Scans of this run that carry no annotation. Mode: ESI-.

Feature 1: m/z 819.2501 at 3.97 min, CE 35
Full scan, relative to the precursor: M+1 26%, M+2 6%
79.955 = 32;
105.875 = 34;
109.105 = 31;
135.031 = 252;
135.911 = 32;
136.034 = 39;
150.042 = 352;
151.045 = 41;
267.073 = 1000;
268.077 = 278;
282.084 = 583;
283.088 = 245;
332.927 = 32;
525.852 = 34;
537.833 = 33;
617.226 = 34

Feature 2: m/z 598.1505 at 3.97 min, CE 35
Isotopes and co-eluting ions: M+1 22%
60.946 = 48;
61.988 = 1000;
135.031 = 316;
149.999 = 104;
150.042 = 358;
151.045 = 112;
186.895 = 57;
197.186 = 56;
205.157 = 54;
249.038 = 58;
267.073 = 628;
268.076 = 346;
269.077 = 231;
282.084 = 408;
283.088 = 321;
284.089 = 214;
521.712 = 59

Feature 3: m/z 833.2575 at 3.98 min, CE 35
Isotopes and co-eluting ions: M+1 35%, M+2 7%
133.015 = 39;
135.031 = 84;
150.042 = 496;
267.073 = 250;
282.084 = 1000

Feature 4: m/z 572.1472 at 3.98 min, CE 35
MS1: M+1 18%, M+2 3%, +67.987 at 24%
135.031 = 659;
150.042 = 630;
178.818 = 32;
202.989 = 36;
267.073 = 1000;
268.076 = 79;
282.084 = 457;
298.724 = 35;
304.065 = 48;
564.786 = 38;
572.147 = 573

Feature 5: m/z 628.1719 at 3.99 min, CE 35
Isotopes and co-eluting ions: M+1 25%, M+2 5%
61.988 = 1000;
282.084 = 40;
345.080 = 165

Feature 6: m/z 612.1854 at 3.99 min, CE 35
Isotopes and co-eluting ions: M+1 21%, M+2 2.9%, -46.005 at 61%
61.988 = 170;
150.042 = 744;
151.039 = 64;
151.045 = 151;
282.084 = 1000;
283.088 = 663

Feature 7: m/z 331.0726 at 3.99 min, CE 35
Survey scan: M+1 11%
61.988 = 1000;
129.923 = 52;
150.042 = 47;
211.228 = 45

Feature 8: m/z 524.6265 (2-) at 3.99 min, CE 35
78.959 = 425;
111.020 = 159;
128.035 = 194;
128.071 = 77;
158.925 = 239;
171.077 = 72;
189.088 = 468;
272.957 = 178;
300.119 = 133;
305.018 = 62;
323.028 = 84;
384.984 = 170;
402.995 = 435;
461.189 = 61;
515.620 = 190;
516.122 = 76;
524.626 = 1000;
646.255 = 98

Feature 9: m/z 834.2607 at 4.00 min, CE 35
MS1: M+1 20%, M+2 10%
54.022 = 340;
81.090 = 391;
149.998 = 545;
150.005 = 711;
150.042 = 655;
282.084 = 1000;
298.041 = 427;
335.987 = 413;
677.434 = 418;
714.844 = 458

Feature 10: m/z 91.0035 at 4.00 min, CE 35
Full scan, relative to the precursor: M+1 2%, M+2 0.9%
56.932 = 778;
59.023 = 801;
71.034 = 792;
80.958 = 1000

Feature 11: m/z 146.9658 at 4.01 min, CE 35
61.988 = 1000

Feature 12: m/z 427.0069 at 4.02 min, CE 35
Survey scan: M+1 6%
55.085 = 735;
63.965 = 796;
91.974 = 710;
149.034 = 1000;
150.042 = 844;
200.207 = 752;
204.979 = 698;
280.699 = 746

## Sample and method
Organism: Vibrio cholerae
Instrument: Thermo Fusion Orbitrap
Strain: N16961 background
Material: bacterial cells
Method: rp neg
Sample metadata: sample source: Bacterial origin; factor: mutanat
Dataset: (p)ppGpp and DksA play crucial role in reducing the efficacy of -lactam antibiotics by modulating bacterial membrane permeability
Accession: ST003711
